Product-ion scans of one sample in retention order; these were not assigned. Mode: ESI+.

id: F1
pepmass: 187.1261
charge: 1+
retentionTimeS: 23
m/e	RelativeIntensity
187.1290	61
88.0221	100
84.0908	3
83.0869	23
$$$$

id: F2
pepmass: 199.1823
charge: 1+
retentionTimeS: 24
m/e	RelativeIntensity
199.1807	100
182.0913	4
181.0882	23
169.0520	28
163.1506	5
153.0925	7
142.8889	3
141.0554	9
139.0768	11
135.0816	8
121.1027	4
114.0566	21
111.1187	16
111.0822	4
111.0459	4
107.0869	5
100.0773	58
99.0451	9
97.1027	13
97.0660	7
95.0868	6
95.0506	17
93.0714	13
85.0662	7
85.0297	4
83.0870	14
81.0713	14
79.0556	3
75.1010	4
$$$$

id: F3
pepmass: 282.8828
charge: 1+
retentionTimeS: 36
m/e	RelativeIntensity
282.8860	6
278.2118	4
264.8772	12
264.8524	4
261.0415	100
259.8990	20
255.8840	6
253.0887	5
243.0346	8
241.8857	9
239.1530	23
238.8796	4
236.8821	25
231.9033	18
226.8971	17
208.8865	23
204.8952	5
155.9766	5
133.0878	14
113.9652	4
89.0611	22
84.9612	4
$$$$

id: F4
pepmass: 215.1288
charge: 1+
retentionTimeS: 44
m/e	RelativeIntensity
215.1290	100
204.9364	3
193.9503	1
193.0064	1
192.9499	2
176.9383	5
173.0827	1
169.1714	2
158.9291	2
157.0257	5
144.8476	1
143.1563	1
130.0331	1
102.9715	1
101.1166	1
100.1125	12
99.0457	1
98.0978	1
97.1028	1
95.0866	1
84.9602	6
81.0709	1
$$$$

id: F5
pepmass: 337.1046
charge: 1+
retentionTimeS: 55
m/e	RelativeIntensity
337.1046	100
315.8888	24
297.8786	7
296.9548	7
174.8099	7
116.9326	6
$$$$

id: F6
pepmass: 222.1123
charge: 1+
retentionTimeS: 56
m/e	RelativeIntensity
222.1161	60
200.9723	100
182.9636	5
178.1229	22
177.9563	61
176.9828	3
174.9954	21
165.0558	5
163.1139	4
163.0766	4
163.0407	12
159.9711	11
159.9472	4
156.9825	36
155.9746	99
153.9609	11
145.1026	3
141.9591	8
137.9657	16
137.0977	4
135.0455	5
132.9602	12
121.0763	2
121.0663	4
119.0494	27
114.9495	6
113.9649	6
107.0866	3
93.0709	6
91.0555	12
89.0610	3
$$$$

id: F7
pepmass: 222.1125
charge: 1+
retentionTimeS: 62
m/e	RelativeIntensity
222.1159	81
205.1243	4
200.9722	100
182.9626	8
178.1252	28
177.9589	69
176.9819	4
174.9952	16
173.7958	3
172.9544	4
165.0566	5
163.0766	6
163.0409	14
159.9707	5
159.9469	11
156.9829	40
155.9746	98
153.9602	6
141.9598	5
137.9659	22
137.0618	3
135.0453	7
132.9596	7
119.0876	4
119.0494	34
114.9490	6
102.9495	4
99.0455	3
94.0639	3
93.0711	5
91.0552	5
89.0607	5
$$$$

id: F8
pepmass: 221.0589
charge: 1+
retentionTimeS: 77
m/e	RelativeIntensity
221.0622	100
187.0950	3
186.0898	49
185.0846	12
185.0695	3
178.1252	22
163.0768	5
163.0413	13
153.9818	3
149.0612	3
137.0620	3
135.0453	2
119.0493	31
114.1492	2
108.0696	4
107.0874	2
105.8671	2
105.0707	2
91.0554	4
90.9771	35
$$$$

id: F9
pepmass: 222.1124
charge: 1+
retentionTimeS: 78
m/e	RelativeIntensity
222.1159	81
200.9722	82
199.9998	4
197.2086	4
186.0901	25
185.0843	8
179.1281	5
178.1250	36
177.9564	65
176.9829	6
174.9948	8
165.0555	11
163.0767	4
163.0408	19
159.9479	14
156.9825	29
155.9745	100
153.9606	7
137.9659	16
135.0451	7
123.0816	4
119.0496	36
114.9502	4
113.9650	4
93.0710	4
91.0551	8
89.0607	4
$$$$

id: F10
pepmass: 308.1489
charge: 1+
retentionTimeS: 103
m/e	RelativeIntensity
308.1487	36
291.1481	17
290.1383	58
262.1459	6
262.1114	6
245.0721	7
244.1458	5
234.1162	16
220.9139	4
201.1138	4
200.1098	5
193.1074	5
192.1051	33
164.1068	6
163.0991	100
151.1015	5
98.0615	5
79.9406	4
$$$$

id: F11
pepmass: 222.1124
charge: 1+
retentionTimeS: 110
m/e	RelativeIntensity
222.1161	100
200.9754	69
178.1226	49
177.9589	57
176.9823	7
174.9949	10
169.0533	5
165.0567	8
164.0808	5
163.1106	4
163.0758	46
163.0409	23
162.8944	5
159.9706	6
159.9481	7
156.9828	32
155.9749	80
153.9609	6
141.9602	7
137.9653	9
135.0458	6
125.0611	5
121.0664	5
119.0494	54
114.9496	8
93.0710	5
92.0974	4
91.0555	9
89.0610	6
$$$$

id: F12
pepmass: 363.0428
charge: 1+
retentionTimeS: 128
m/e	RelativeIntensity
363.0432	55
355.0550	5
354.0614	24
353.0588	100
344.0528	6
336.1083	4
336.0505	6
335.0480	34
318.0975	16
317.0349	8
289.0973	4
274.1071	7
271.0864	3
256.0964	5
246.0769	4
231.9948	3
228.0656	5
226.0499	11
209.0424	2
208.0392	23
198.0556	4
188.1066	5
180.0445	7
178.0864	3
84.9602	5
$$$$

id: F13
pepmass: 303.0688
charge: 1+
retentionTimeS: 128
m/e	RelativeIntensity
217.9581	13
212.9539	55
194.9411	100
184.9590	18
147.0723	14
146.0703	69
120.0820	17
86.0600	12
$$$$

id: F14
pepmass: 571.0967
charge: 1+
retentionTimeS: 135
m/e	RelativeIntensity
303.0708	4
302.0758	16
301.0727	100
301.0247	3
293.0136	16
146.0705	3
$$$$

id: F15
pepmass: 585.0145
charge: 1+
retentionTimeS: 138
m/e	RelativeIntensity
567.3065	6
332.3082	3
316.0029	4
314.9951	100
271.0314	74
266.7286	4
247.8066	3
156.0112	54
108.0457	7
75.9582	3
75.1083	4
$$$$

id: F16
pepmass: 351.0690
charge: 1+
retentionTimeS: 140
m/e	RelativeIntensity
351.0688	100
347.0353	2
287.1122	6
232.9298	2
206.0906	7
205.0844	48
174.0994	3
173.0946	45
173.0628	1
90.9777	2
86.0976	2
$$$$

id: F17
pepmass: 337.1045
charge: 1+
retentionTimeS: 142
m/e	RelativeIntensity
337.1035	100
286.0101	6
279.1029	6
276.3133	6
173.0831	7
151.0621	5
$$$$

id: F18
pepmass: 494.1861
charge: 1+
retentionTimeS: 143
m/e	RelativeIntensity
494.1851	100
466.1628	12
376.8480	3
308.1557	4
280.1221	5
279.1151	4
177.0694	11
160.1141	3
$$$$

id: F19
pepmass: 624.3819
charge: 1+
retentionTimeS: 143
m/e	RelativeIntensity
446.0198	6
352.1776	6
238.1627	5
175.0982	6
135.9867	5
133.0873	27
113.0609	9
95.9925	5
89.0610	30
87.0446	100
$$$$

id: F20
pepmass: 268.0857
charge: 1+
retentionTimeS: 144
m/e	RelativeIntensity
264.0877	7
263.0803	45
249.1526	2
247.0282	3
246.0724	16
245.0696	100
245.0470	5
228.0653	4
227.0589	45
209.0502	4
189.0457	7
181.1026	3
171.0353	2
141.0924	2
136.0630	2
123.0815	3
119.0870	3
111.0820	2
105.0344	4
95.0863	2
85.0659	3
84.9610	4
81.0708	2
$$$$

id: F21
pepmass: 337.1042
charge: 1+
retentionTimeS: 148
m/e	RelativeIntensity
279.1060	100
279.0774	18
261.1270	21
175.8227	18
175.0644	24
169.0026	19
140.8837	20
117.0634	20
87.0756	20
$$$$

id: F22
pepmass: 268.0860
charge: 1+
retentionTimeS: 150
m/e	RelativeIntensity
264.0877	7
263.0802	55
263.0547	2
251.1655	3
246.0732	14
245.0694	100
245.0464	7
228.0647	4
227.0589	46
225.0244	2
209.0989	2
189.0455	3
181.1033	3
171.0342	4
149.0981	3
123.0816	3
105.0349	8
97.0661	4
$$$$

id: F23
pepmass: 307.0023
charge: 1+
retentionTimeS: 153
m/e	RelativeIntensity
307.0026	100
245.0717	1
$$$$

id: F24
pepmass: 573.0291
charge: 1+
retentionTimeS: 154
m/e	RelativeIntensity
289.0190	8
288.0203	14
287.0176	57
286.9877	2
286.0241	6
285.0210	13
158.0091	18
157.0149	18
156.0113	100
109.0489	2
108.0447	25
92.0508	10
$$$$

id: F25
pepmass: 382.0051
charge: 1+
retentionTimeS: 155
m/e	RelativeIntensity
378.9975	11
378.0063	3
377.0060	24
376.9615	6
360.9856	41
359.9928	15
358.9887	100
342.9808	3
340.9848	9
294.9897	5
156.0695	6
130.0662	4
108.0458	11
106.0531	17
$$$$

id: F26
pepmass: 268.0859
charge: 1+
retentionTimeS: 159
m/e	RelativeIntensity
264.0875	7
263.0800	51
263.0549	3
246.0732	13
245.0694	100
245.0474	9
245.0324	3
228.0661	6
227.0586	43
227.0382	2
209.0507	5
189.0459	5
171.0350	5
123.0815	2
105.0338	8
97.0659	2
95.0868	2
$$$$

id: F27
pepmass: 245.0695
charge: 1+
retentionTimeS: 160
m/e	RelativeIntensity
245.0696	54
241.1068	3
229.1477	3
229.1257	3
227.0622	20
189.1150	4
181.1243	3
173.0081	5
165.1296	3
125.0974	11
124.0887	100
123.0818	3
107.0868	4
104.8657	2
97.1018	4
97.0661	4
95.0868	4
84.9610	4
83.0866	3
$$$$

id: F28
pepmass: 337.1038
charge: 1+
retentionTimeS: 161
m/e	RelativeIntensity
279.1022	22
207.1206	4
150.0764	7
149.0710	100
148.0891	3
135.0813	4
$$$$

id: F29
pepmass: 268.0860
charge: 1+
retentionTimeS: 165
m/e	RelativeIntensity
264.0876	8
263.0801	52
263.0549	2
246.0726	13
245.0694	100
245.0477	11
245.0321	2
228.0642	4
227.0589	45
209.0976	3
209.0520	5
189.0465	5
171.0351	6
123.0816	2
121.1026	4
105.0338	10
$$$$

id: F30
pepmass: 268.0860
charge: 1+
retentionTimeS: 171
m/e	RelativeIntensity
264.0840	8
263.0801	45
263.0546	2
246.0726	13
245.0694	100
245.0479	10
245.0319	3
228.0666	5
227.0589	42
227.0381	2
223.1359	2
209.0514	5
189.0460	6
181.1021	2
171.0348	4
123.0816	2
105.0343	3
97.0659	2
$$$$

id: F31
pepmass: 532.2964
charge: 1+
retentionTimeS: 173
m/e	RelativeIntensity
465.2709	5
459.2852	8
249.1361	5
205.1100	23
177.1139	18
133.0859	78
117.0557	8
91.0427	5
90.1124	4
90.0640	5
89.0602	100
87.0453	26
$$$$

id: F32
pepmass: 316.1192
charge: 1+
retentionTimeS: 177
m/e	RelativeIntensity
316.1180	100
299.1315	7
290.1069	23
286.8467	4
278.0525	6
273.1502	4
272.0948	15
271.0366	6
258.0786	7
257.1555	7
250.9414	5
235.1718	5
232.9296	4
229.1238	4
219.1164	20
202.9493	4
156.0126	14
150.0651	22
149.0598	77
105.0350	18
101.0612	4
99.0817	4
97.0667	4
$$$$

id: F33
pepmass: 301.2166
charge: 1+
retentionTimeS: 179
m/e	RelativeIntensity
301.2154	100
292.7304	2
284.2258	3
283.1758	2
258.1650	2
257.1213	7
255.1794	2
239.1104	2
236.7744	2
235.9699	7
217.9564	20
212.9512	39
212.1662	2
202.9696	2
199.1146	2
198.9384	2
194.9406	56
192.9475	3
187.1134	2
184.9592	11
181.0195	2
166.9482	9
135.8953	2
123.0818	2
113.0608	2
109.1029	2
105.0718	2
$$$$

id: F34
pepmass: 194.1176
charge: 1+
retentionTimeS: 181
m/e	RelativeIntensity
194.1208	100
189.0438	5
177.1303	6
172.9798	3
171.0356	3
167.9741	1
159.1193	7
151.1134	1
149.9638	3
149.1348	9
149.0978	2
137.0980	3
136.0496	5
135.1188	7
135.0823	3
135.0460	47
133.1013	6
133.0870	1
131.9761	4
131.0875	3
121.1032	5
119.0871	3
117.0716	3
113.9655	8
109.9593	4
109.1028	2
107.0873	6
107.0508	4
97.0665	3
95.0872	6
95.0505	2
93.0715	11
91.0559	3
89.0613	10
81.0714	11
79.0557	5
$$$$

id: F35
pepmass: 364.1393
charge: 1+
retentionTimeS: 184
m/e	RelativeIntensity
364.1389	100
318.9272	3
307.1340	3
301.1465	3
250.1111	12
224.9416	8
222.1156	12
218.1605	2
216.1053	11
206.9300	4
204.1039	8
194.1182	3
188.1084	3
176.1094	13
176.0956	3
171.1460	2
155.0724	4
101.0609	5
87.0454	3
$$$$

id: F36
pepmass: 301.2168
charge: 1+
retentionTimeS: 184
m/e	RelativeIntensity
301.2156	100
283.1735	3
279.0874	2
278.0532	2
258.2840	2
241.0547	2
239.1671	2
235.9708	3
217.9564	20
212.9511	41
212.1671	2
194.9405	46
192.9484	3
184.9590	9
166.9477	9
133.1026	2
123.0819	2
86.0979	1
85.0656	1
84.9611	2
76.0764	1
$$$$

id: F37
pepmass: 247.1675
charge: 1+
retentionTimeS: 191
m/e	RelativeIntensity
243.1036	3
231.1407	3
231.1039	3
203.0609	2
191.1085	2
175.0758	2
175.0039	9
148.0881	4
125.0904	10
124.0870	100
95.0866	3
84.9609	3
81.0710	3
$$$$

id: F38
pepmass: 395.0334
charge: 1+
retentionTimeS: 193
m/e	RelativeIntensity
387.0451	6
386.0509	20
385.0485	100
370.0249	14
368.0405	13
367.0379	78
355.0496	5
352.0188	5
349.0274	6
$$$$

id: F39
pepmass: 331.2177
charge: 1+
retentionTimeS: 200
m/e	RelativeIntensity
331.2170	100
316.1977	3
315.1624	1
308.9024	1
301.1736	1
297.1534	1
287.1673	1
287.1308	2
282.8163	1
255.1447	1
251.1660	1
239.1142	1
229.8388	1
199.1147	1
189.0923	1
174.1302	1
171.0150	2
150.0644	1
149.0596	20
139.0765	1
124.0876	1
123.0812	1
121.1018	1
107.0864	1
105.0348	1
99.0818	1
97.0658	1
95.0863	1
85.0661	1
83.9350	1
$$$$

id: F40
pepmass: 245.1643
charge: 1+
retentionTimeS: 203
m/e	RelativeIntensity
245.1658	100
229.1461	4
206.1432	2
201.1288	2
187.1137	2
148.0877	3
124.0871	74
109.1025	5
95.0867	2
93.0707	3
85.0655	2
84.9610	2
$$$$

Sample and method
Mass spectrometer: Orbitrap (Q-Exactive)
Study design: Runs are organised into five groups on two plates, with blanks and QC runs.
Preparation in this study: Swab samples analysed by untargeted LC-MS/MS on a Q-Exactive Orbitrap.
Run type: pooled QC
